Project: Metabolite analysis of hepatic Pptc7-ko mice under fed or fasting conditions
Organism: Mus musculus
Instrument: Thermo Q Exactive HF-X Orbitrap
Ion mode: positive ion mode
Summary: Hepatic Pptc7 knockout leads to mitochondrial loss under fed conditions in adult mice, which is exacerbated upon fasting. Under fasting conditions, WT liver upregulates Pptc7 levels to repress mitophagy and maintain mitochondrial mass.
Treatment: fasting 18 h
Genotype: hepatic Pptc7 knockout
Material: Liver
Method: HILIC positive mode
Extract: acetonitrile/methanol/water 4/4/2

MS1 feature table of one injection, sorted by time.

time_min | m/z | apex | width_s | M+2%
9.98 | 414.2478 | 4.7e5 | 5 | -
9.98 | 120.0476 | 3.9e5 | 17 | -
9.99 | 588.1093 | 2.6e6 | 4 | 5
9.99 | 211.1049 | 1.5e6 | 4 | -
9.99 | 100.0760 | 5.6e5 | 6 | -
9.99 | 610.0915 | 5.5e5 | 4 | -
9.99 | 922.2562 | 5.3e5 | 4 | -
9.99 | 126.0913 | 3.3e5 | 4 | -
9.99 | 390.2476 | 3.1e5 | 5 | -
9.99 | 364.1165 | 3.0e5 | 4 | -
10.00 | 183.0431 | 4.5e5 | 4 | -
10.02 | 232.1539 | 1.4e6 | 6 | -
10.02 | 129.1021 | 4.3e5 | 32 | -
10.02 | 768.5313 | 3.6e5 | 8 | -
10.02 | 248.1851 | 3.4e5 | 6 | -
10.02 | 120.0808 | 3.3e5 | 18 | -
10.04 | 147.0472 | 1.0e6 | 6 | -
10.04 | 100.0872 | 7.6e5 | 34 | -
10.04 | 116.1070 | 5.2e5 | 18 | -
10.04 | 130.1589 | 4.6e5 | 37 | -
10.04 | 69.0453 | 3.9e5 | 14 | -
10.05 | 105.0425 | 4.0e6 | 7 | -
10.05 | 190.1183 | 1.2e6 | 4 | -
10.05 | 164.0737 | 1.2e6 | 6 | -
10.05 | 124.0869 | 1.1e6 | 40 | -
10.05 | 114.0663 | 9.2e5 | 7 | -
10.05 | 368.0937 | 6.6e5 | 5 | -
10.05 | 305.0465 | 5.6e5 | 4 | -
10.05 | 420.0143 | 4.4e5 | 2 | -
10.05 | 97.0763 | 3.3e5 | 41 | -
10.06 | 358.2216 | 3.2e6 | 4 | -
10.06 | 143.0813 | 2.2e6 | 6 | -
10.06 | 102.0916 | 1.4e6 | 6 | -
10.06 | 358.2944 | 6.7e5 | 5 | -
10.07 | 161.0918 | 3.2e6 | 3 | -
10.07 | 246.0213 | 1.2e6 | 5 | -
10.07 | 127.0502 | 8.0e5 | 5 | -
10.07 | 144.0652 | 6.2e5 | 3 | -
10.07 | 894.2256 | 6.2e5 | 2 | -
10.07 | 230.0440 | 3.6e5 | 4 | -
10.08 | 134.0809 | 2.0e6 | 4 | -
10.08 | 189.0303 | 1.3e6 | 9 | -
10.08 | 330.0092 | 6.2e5 | 9 | -
10.08 | 147.0219 | 5.4e5 | 3 | -
10.08 | 125.9299 | 2.6e6 | 2 | -
10.08 | 203.9328 | 2.4e6 | 2 | -
10.08 | 302.0864 | 7.4e5 | 3 | -
10.08 | 413.9969 | 4.9e5 | 8 | -
10.08 | 149.9994 | 4.4e5 | 8 | -
10.09 | 125.6761 | 1.3e6 | 6 | -
10.09 | 648.0609 | 7.5e5 | 7 | -
10.09 | 270.0096 | 5.0e5 | 7 | -
10.10 | 773.0754 | 3.9e6 | 7 | -
10.10 | 145.0442 | 1.3e6 | 6 | -
10.10 | 80.9643 | 5.8e5 | 6 | -
10.10 | 395.0240 | 4.3e5 | 6 | -
10.10 | 824.5919 | 3.6e5 | 5 | -
10.12 | 110.0074 | 3.9e5 | 4 | -
10.12 | 888.0974 | 3.2e5 | 4 | -
10.13 | 126.3686 | 1.3e6 | 6 | -
10.13 | 203.9687 | 9.2e5 | 4 | -
10.13 | 393.0768 | 8.8e5 | 5 | -
10.13 | 204.2747 | 8.5e5 | 6 | -
10.13 | 168.0477 | 7.5e5 | 6 | -
10.13 | 525.0432 | 7.0e5 | 8 | -
10.13 | 938.6139 | 6.4e5 | 4 | -
10.13 | 884.6204 | 6.2e5 | 4 | -
10.13 | 163.9775 | 6.0e5 | 8 | -
10.13 | 814.1017 | 5.0e5 | 5 | -
10.13 | 398.0324 | 3.6e6 | 8 | -
10.13 | 463.9780 | 3.2e6 | 3 | -
10.13 | 316.9818 | 3.1e6 | 3 | -
10.13 | 518.0915 | 2.9e6 | 5 | 21
10.13 | 211.0121 | 2.9e6 | 3 | -
10.13 | 813.6016 | 1.3e6 | 4 | -
10.13 | 688.5859 | 1.2e6 | 4 | -
10.13 | 775.0716 | 1.2e6 | 7 | -
10.13 | 149.0377 | 1.1e6 | 6 | -
10.13 | 630.0731 | 6.7e5 | 4 | -
10.13 | 876.6082 | 6.5e5 | 3 | -
10.13 | 700.5749 | 6.2e5 | 3 | -
10.13 | 815.1013 | 5.7e5 | 5 | -
10.13 | 505.0571 | 5.6e5 | 5 | -
10.13 | 273.0178 | 5.1e5 | 9 | -
10.13 | 130.0218 | 4.5e5 | 3 | -
10.13 | 637.0694 | 4.3e5 | 4 | -
10.13 | 825.5908 | 3.5e5 | 5 | -
10.14 | 127.0188 | 3.3e6 | 6 | -
10.14 | 697.1002 | 9.3e5 | 2 | -
10.14 | 768.1192 | 7.8e5 | 3 | -
10.14 | 252.0331 | 7.3e5 | 5 | -
10.14 | 168.0449 | 6.6e5 | 5 | -
10.14 | 400.0282 | 6.1e5 | 7 | -
10.14 | 332.1443 | 5.8e5 | 5 | -
10.14 | 699.5766 | 5.8e5 | 5 | -
10.15 | 758.5671 | 6.1e5 | 9 | -
10.16 | 100.1118 | 3.5e5 | 8 | -
10.17 | 126.0549 | 2.3e6 | 11 | -
10.17 | 350.1009 | 1.2e6 | 4 | -
10.17 | 413.0887 | 9.6e5 | 4 | -
10.17 | 332.3304 | 4.6e5 | 10 | -
10.18 | 346.2218 | 2.2e6 | 5 | -
10.18 | 204.8382 | 1.4e6 | 10 | -
10.18 | 203.4113 | 1.3e6 | 11 | -
10.18 | 780.5494 | 1.0e6 | 5 | -
10.18 | 156.0417 | 7.3e5 | 7 | -
10.18 | 866.1934 | 6.8e5 | 3 | -
10.18 | 560.0851 | 6.5e5 | 2 | -
10.18 | 806.5651 | 3.3e5 | 10 | -
10.19 | 185.9596 | 2.5e6 | 2 | -
10.19 | 282.0997 | 6.1e5 | 6 | -
10.19 | 202.6433 | 4.8e5 | 4 | -
10.20 | 148.0966 | 1.2e6 | 5 | -
10.21 | 310.0560 | 3.5e6 | 4 | -
10.21 | 367.1491 | 1.9e6 | 4 | -
10.21 | 596.0760 | 1.6e6 | 3 | -
10.21 | 575.1409 | 1.0e6 | 4 | -
10.21 | 160.1079 | 5.7e5 | 4 | -
10.21 | 161.0918 | 4.3e5 | 2 | -
10.21 | 861.1590 | 4.0e5 | 3 | -
10.22 | 204.3117 | 3.2e6 | 5 | -
10.22 | 270.0635 | 3.1e6 | 5 | -
10.22 | 663.4525 | 2.7e6 | 32 | -
10.22 | 168.0323 | 1.6e6 | 5 | -
10.22 | 259.0918 | 1.2e6 | 6 | -
10.22 | 203.9376 | 7.7e5 | 2 | -
10.22 | 332.0377 | 4.6e5 | 3 | -
10.22 | 407.1099 | 3.9e5 | 4 | -
10.22 | 782.5652 | 3.6e5 | 4 | -
10.23 | 176.1641 | 5.7e5 | 18 | -
10.23 | 111.0918 | 5.6e5 | 56 | -
10.23 | 390.2477 | 4.2e5 | 3 | -
10.24 | 165.0507 | 1.7e6 | 25 | -
10.24 | 124.0869 | 1.3e6 | 11 | -
10.24 | 542.0676 | 1.0e6 | 4 | -
10.24 | 86.0604 | 6.8e5 | 3 | -
10.24 | 247.8920 | 3.3e5 | 5 | -
10.25 | 102.0916 | 1.7e6 | 11 | -
10.25 | 144.9820 | 7.4e5 | 15 | -
10.25 | 130.1589 | 5.1e5 | 16 | -
10.25 | 139.0176 | 3.0e5 | 6 | -
10.26 | 134.1174 | 2.8e6 | 25 | -
10.26 | 222.0545 | 1.7e6 | 18 | -
10.26 | 104.9925 | 1.5e6 | 14 | -
10.26 | 86.0969 | 7.6e5 | 29 | -
10.26 | 222.0042 | 7.4e5 | 8 | -
10.26 | 146.0186 | 6.9e5 | 21 | -
10.26 | 270.1305 | 5.5e5 | 7 | -
10.27 | 74.0970 | 1.8e6 | 8 | -
10.27 | 852.1785 | 1.4e6 | 4 | -
10.27 | 113.1075 | 4.1e5 | 15 | -
10.27 | 69.0453 | 3.8e5 | 17 | -
10.27 | 206.0771 | 3.3e5 | 25 | -
10.28 | 249.1463 | 8.8e5 | 7 | -
10.28 | 186.9952 | 3.7e5 | 18 | -
10.29 | 185.9595 | 2.6e6 | 2 | -
10.29 | 105.0425 | 2.5e6 | 16 | -
10.29 | 140.0680 | 2.4e6 | 14 | -
10.29 | 211.0120 | 1.9e6 | 2 | -
10.29 | 372.0829 | 1.5e6 | 5 | -
10.29 | 316.9819 | 1.4e6 | 3 | -
10.29 | 156.0418 | 1.3e6 | 2 | -
10.29 | 463.9783 | 1.1e6 | 2 | -
10.29 | 248.4028 | 7.2e5 | 3 | -
10.29 | 147.0762 | 6.2e5 | 5 | -
10.29 | 189.0755 | 5.0e5 | 7 | -
10.29 | 182.0314 | 4.8e5 | 21 | -
10.29 | 68.0500 | 3.8e5 | 5 | -
10.29 | 234.0765 | 3.0e5 | 9 | -
10.30 | 86.0605 | 3.8e6 | 6 | -
10.30 | 133.0687 | 3.2e6 | 4 | -
10.30 | 114.0551 | 7.8e5 | 5 | -
10.30 | 245.1492 | 4.9e5 | 5 | -
10.30 | 178.1071 | 4.2e5 | 3 | -
10.30 | 139.1227 | 4.1e5 | 24 | -
10.30 | 203.1388 | 4.1e5 | 4 | -
10.30 | 422.1831 | 3.7e5 | 4 | -
10.31 | 247.1285 | 7.9e5 | 5 | -
10.31 | 205.0081 | 4.8e5 | 5 | -
10.32 | 70.0657 | 1.4e6 | 5 | -
10.32 | 197.0893 | 1.3e6 | 5 | -
10.32 | 72.0813 | 6.3e5 | 5 | -
10.32 | 360.2002 | 5.8e5 | 5 | -
10.33 | 116.0707 | 3.1e6 | 9 | -
10.33 | 88.0761 | 2.3e6 | 13 | -
10.33 | 688.1129 | 1.9e6 | 4 | -
10.33 | 161.0918 | 8.7e5 | 5 | -
10.33 | 664.1151 | 8.4e5 | 3 | -
10.33 | 157.0606 | 8.0e5 | 9 | -
10.33 | 371.1124 | 4.8e5 | 6 | -
10.33 | 97.0763 | 4.8e5 | 17 | -
10.33 | 400.1321 | 4.3e5 | 3 | -
10.33 | 374.2165 | 3.9e5 | 5 | -
10.33 | 100.0396 | 3.8e5 | 4 | -
10.33 | 246.1444 | 3.8e5 | 3 | -
10.33 | 710.0946 | 3.7e5 | 4 | -
10.33 | 240.0837 | 3.5e5 | 3 | -
10.34 | 74.0606 | 3.2e6 | 6 | -
10.34 | 340.1747 | 2.4e6 | 5 | -
10.34 | 838.1628 | 2.2e6 | 3 | -
10.34 | 386.2165 | 1.4e6 | 5 | -
10.34 | 359.2029 | 1.2e6 | 3 | -
10.34 | 126.1025 | 8.0e5 | 8 | -
10.34 | 378.1501 | 6.0e5 | 5 | -
10.34 | 101.0712 | 5.8e5 | 8 | -
10.34 | 382.1700 | 5.7e5 | 8 | -
10.34 | 146.9801 | 3.5e5 | 15 | -
10.34 | 141.0656 | 3.2e5 | 10 | -
10.34 | 107.0898 | 3.2e5 | 13 | -
10.34 | 860.1441 | 3.1e5 | 3 | -
10.35 | 245.0738 | 5.7e5 | 4 | -
10.35 | 164.0291 | 4.7e5 | 5 | -
10.37 | 145.0969 | 5.8e5 | 6 | -
10.38 | 518.2740 | 3.6e5 | 5 | -
10.38 | 120.0808 | 3.6e5 | 14 | -
10.39 | 123.0553 | 3.7e6 | 8 | -
10.39 | 91.0587 | 1.5e6 | 4 | -
10.39 | 367.1427 | 1.4e6 | 4 | -
10.39 | 131.0814 | 1.3e6 | 5 | -
10.39 | 138.0578 | 1.1e6 | 10 | -
10.39 | 766.5154 | 1.0e6 | 5 | 16
10.39 | 102.0916 | 7.6e5 | 5 | -
10.39 | 246.0788 | 5.2e5 | 4 | -
10.39 | 257.1238 | 4.9e5 | 6 | -
10.39 | 752.4990 | 4.8e5 | 3 | -
10.39 | 473.2638 | 4.7e5 | 12 | -
10.39 | 685.4341 | 4.2e5 | 10 | -
10.39 | 117.0659 | 4.2e5 | 4 | -
10.39 | 134.0185 | 3.8e5 | 4 | -
10.39 | 665.4587 | 3.2e5 | 32 | -
10.39 | 109.0762 | 3.2e5 | 22 | -
10.40 | 255.0970 | 2.8e6 | 7 | -
10.40 | 162.1122 | 2.1e6 | 6 | -
10.40 | 721.5054 | 1.3e6 | 11 | 15
10.40 | 276.1259 | 1.1e6 | 4 | -
10.40 | 230.2474 | 6.0e5 | 13 | -
10.40 | 708.5102 | 3.1e5 | 13 | -
10.41 | 126.1025 | 1.0e6 | 15 | -
10.41 | 144.1127 | 3.7e5 | 4 | -
10.42 | 157.1696 | 3.4e5 | 13 | -
10.43 | 194.1172 | 3.7e6 | 6 | -
10.43 | 169.9855 | 3.4e6 | 4 | -
10.43 | 185.9595 | 1.2e6 | 4 | -
10.43 | 332.9557 | 3.2e5 | 4 | -
10.44 | 270.0636 | 3.1e6 | 6 | -
10.44 | 288.0741 | 3.0e6 | 6 | -
10.44 | 105.0426 | 2.6e6 | 2 | -
10.44 | 326.1074 | 1.1e6 | 5 | -
10.44 | 104.9925 | 1.0e6 | 12 | -
10.44 | 290.0863 | 8.3e5 | 5 | -
10.44 | 79.9902 | 6.8e5 | 3 | -
10.44 | 310.0559 | 6.5e5 | 6 | -
10.44 | 156.0417 | 6.3e5 | 4 | -
10.45 | 131.9967 | 5.5e5 | 4 | -
10.45 | 824.1473 | 5.4e5 | 2 | -
10.45 | 132.1575 | 4.5e5 | 7 | -
10.45 | 348.0892 | 4.5e5 | 5 | -
10.45 | 457.1113 | 4.0e5 | 4 | -
10.45 | 308.0978 | 3.7e5 | 4 | -
10.46 | 148.0788 | 3.1e6 | 7 | -
10.46 | 292.1749 | 1.7e6 | 6 | -
10.46 | 322.1061 | 1.5e6 | 4 | -
10.46 | 285.1273 | 5.5e5 | 4 | -
10.46 | 190.1295 | 3.9e5 | 4 | -
10.46 | 131.3058 | 3.5e5 | 4 | -
10.46 | 272.0790 | 3.5e5 | 6 | -
10.47 | 170.0322 | 1.2e6 | 5 | -
10.47 | 177.0743 | 4.5e5 | 5 | -
10.47 | 72.0560 | 3.9e5 | 5 | -
10.49 | 169.9855 | 1.7e6 | 2 | -
10.49 | 210.0537 | 8.7e5 | 6 | -
10.49 | 176.0405 | 6.6e5 | 5 | -
10.49 | 115.0504 | 4.3e5 | 7 | -
10.49 | 379.1192 | 3.8e5 | 2 | -
10.49 | 264.1423 | 3.3e5 | 3 | -
10.49 | 297.1109 | 6.4e5 | 4 | -
10.49 | 546.2799 | 5.2e5 | 6 | -
10.49 | 87.0792 | 4.7e5 | 6 | -
10.49 | 270.0941 | 3.6e5 | 4 | -
10.50 | 794.5218 | 1.6e6 | 6 | 20
10.50 | 132.4493 | 1.4e6 | 3 | -
10.51 | 204.0864 | 2.4e6 | 5 | -
10.51 | 144.0653 | 2.4e6 | 5 | -
10.51 | 131.7058 | 1.4e6 | 4 | -
10.51 | 267.1367 | 6.7e5 | 6 | -
10.51 | 252.9925 | 3.9e5 | 4 | -
10.53 | 143.0814 | 1.2e6 | 5 | -
10.53 | 265.0845 | 7.6e5 | 5 | -
10.53 | 376.2323 | 3.9e5 | 4 | -
10.53 | 131.0815 | 1.2e6 | 5 | -
10.53 | 406.0704 | 9.9e5 | 4 | -
10.53 | 227.1247 | 6.6e5 | 6 | -
10.53 | 278.1415 | 6.5e5 | 4 | -
10.53 | 470.0466 | 4.7e5 | 4 | -
10.53 | 680.4789 | 4.6e5 | 27 | -
10.53 | 242.0421 | 4.4e5 | 3 | -
10.53 | 380.1114 | 3.6e5 | 4 | -
10.53 | 417.0810 | 3.5e5 | 2 | -
10.55 | 88.0761 | 3.4e6 | 12 | -
10.55 | 234.0344 | 1.9e6 | 4 | -
10.55 | 176.1279 | 1.6e6 | 5 | -
10.55 | 217.1180 | 1.0e6 | 4 | -
10.55 | 401.1159 | 9.5e5 | 3 | -
10.55 | 708.5105 | 8.6e5 | 4 | -
10.55 | 685.4342 | 8.3e5 | 4 | -
10.55 | 423.0978 | 8.1e5 | 3 | -
10.55 | 328.1748 | 6.4e5 | 10 | -
10.55 | 374.2166 | 5.5e5 | 5 | -
10.55 | 171.0762 | 5.3e5 | 4 | -
10.55 | 231.1447 | 5.1e5 | 3 | -
10.55 | 288.2022 | 3.9e5 | 4 | -
10.55 | 172.0601 | 3.8e5 | 4 | -
10.55 | 250.0082 | 3.0e5 | 4 | -
10.56 | 104.0708 | 2.6e6 | 2 | -
10.56 | 130.0499 | 2.5e6 | 4 | -
10.56 | 174.1122 | 8.7e5 | 4 | -
10.56 | 132.1017 | 6.3e5 | 33 | -
10.56 | 148.0600 | 4.7e5 | 4 | -
10.56 | 290.0294 | 4.1e5 | 4 | -
10.56 | 261.1438 | 3.9e5 | 4 | -
10.56 | 463.1227 | 3.7e5 | 4 | -
10.57 | 228.0264 | 1.3e6 | 4 | -
10.57 | 191.1022 | 1.3e6 | 4 | -
10.57 | 84.0448 | 5.3e5 | 5 | -
10.58 | 251.0691 | 2.4e6 | 5 | -
10.58 | 100.0872 | 1.6e6 | 28 | -
10.58 | 283.0828 | 8.2e5 | 4 | -
10.58 | 441.1406 | 7.5e5 | 3 | -
10.58 | 198.0692 | 6.9e5 | 4 | -
10.58 | 138.0579 | 6.8e5 | 11 | -
10.58 | 220.1052 | 4.0e5 | 4 | -
10.58 | 234.0768 | 3.0e5 | 7 | -
10.58 | 103.0505 | 3.0e5 | 5 | -
10.59 | 268.0511 | 4.0e6 | 4 | 10
10.59 | 233.1126 | 2.7e6 | 5 | -
10.59 | 184.0900 | 2.4e6 | 4 | -
10.59 | 832.1132 | 1.1e6 | 4 | -
10.59 | 479.1495 | 9.4e5 | 4 | -
10.59 | 361.1645 | 8.9e5 | 5 | -
10.59 | 199.1008 | 8.8e5 | 4 | -
10.59 | 228.0799 | 7.4e5 | 5 | -
10.59 | 243.0905 | 6.5e5 | 4 | -
10.59 | 497.1396 | 5.1e5 | 4 | -
10.59 | 168.1128 | 4.5e5 | 5 | -
10.59 | 215.0958 | 4.5e5 | 4 | -
10.59 | 384.1138 | 4.1e5 | 4 | -
10.59 | 208.0874 | 4.0e5 | 4 | -
10.60 | 272.1235 | 3.8e6 | 5 | -
10.60 | 231.0929 | 2.1e6 | 5 | -
10.60 | 154.1336 | 1.5e6 | 5 | -
10.60 | 246.0904 | 1.4e6 | 5 | -
10.60 | 379.1209 | 1.4e6 | 3 | -
10.60 | 245.0832 | 1.3e6 | 7 | -
10.60 | 228.0975 | 1.2e6 | 4 | -
10.60 | 381.1366 | 1.1e6 | 3 | -
10.60 | 349.0992 | 1.1e6 | 3 | -
10.60 | 230.3218 | 7.5e5 | 5 | -
10.60 | 229.1291 | 7.5e5 | 5 | -
10.60 | 159.0762 | 6.2e5 | 4 | -
10.60 | 411.1625 | 6.1e5 | 3 | -
10.60 | 201.1166 | 5.4e5 | 5 | -
10.60 | 259.0853 | 5.0e5 | 5 | -
10.60 | 227.1137 | 4.9e5 | 4 | -
10.60 | 277.0961 | 4.4e5 | 5 | -
10.60 | 212.1031 | 4.1e5 | 6 | -
10.60 | 273.1371 | 3.8e5 | 3 | -
10.60 | 688.2711 | 3.5e5 | 2 | -
10.60 | 473.1622 | 3.4e5 | 2 | -
10.60 | 398.0946 | 3.3e5 | 2 | -
10.60 | 310.1147 | 3.2e5 | 3 | -
10.60 | 206.0848 | 3.0e5 | 4 | -
10.61 | 229.0876 | 3.2e6 | 3 | -
10.61 | 303.1114 | 1.6e6 | 4 | -
10.61 | 541.2043 | 1.5e6 | 3 | -
10.61 | 301.0960 | 1.2e6 | 4 | -
10.61 | 305.1270 | 1.2e6 | 4 | -
10.61 | 519.2225 | 8.4e5 | 4 | -
10.61 | 334.0978 | 7.5e5 | 4 | -
10.61 | 789.1659 | 5.9e5 | 3 | -
10.61 | 232.1172 | 5.6e5 | 5 | -
10.61 | 95.0607 | 5.4e5 | 8 | -
10.61 | 229.8664 | 4.4e5 | 4 | -
10.61 | 314.1212 | 3.4e5 | 4 | -
10.61 | 420.1064 | 3.2e5 | 4 | -
10.61 | 143.0271 | 3.2e5 | 3 | -
10.61 | 322.1854 | 3.0e5 | 5 | -
10.61 | 185.0979 | 6.2e5 | 4 | -
10.61 | 100.0760 | 5.4e5 | 10 | -
10.61 | 347.1491 | 4.8e5 | 3 | -
10.61 | 498.2039 | 3.3e5 | 2 | -
10.61 | 200.0849 | 3.0e5 | 4 | -
10.62 | 151.0534 | 4.0e6 | 4 | -
10.62 | 169.9856 | 3.4e6 | 2 | -
10.62 | 111.0266 | 1.8e6 | 5 | -
10.62 | 328.0899 | 1.5e6 | 5 | 10
10.62 | 211.0120 | 9.2e5 | 3 | -
10.62 | 404.2272 | 7.8e5 | 6 | -
10.62 | 185.9595 | 7.0e5 | 7 | -
10.62 | 291.0979 | 6.8e5 | 5 | -
10.62 | 601.2434 | 5.3e5 | 3 | -
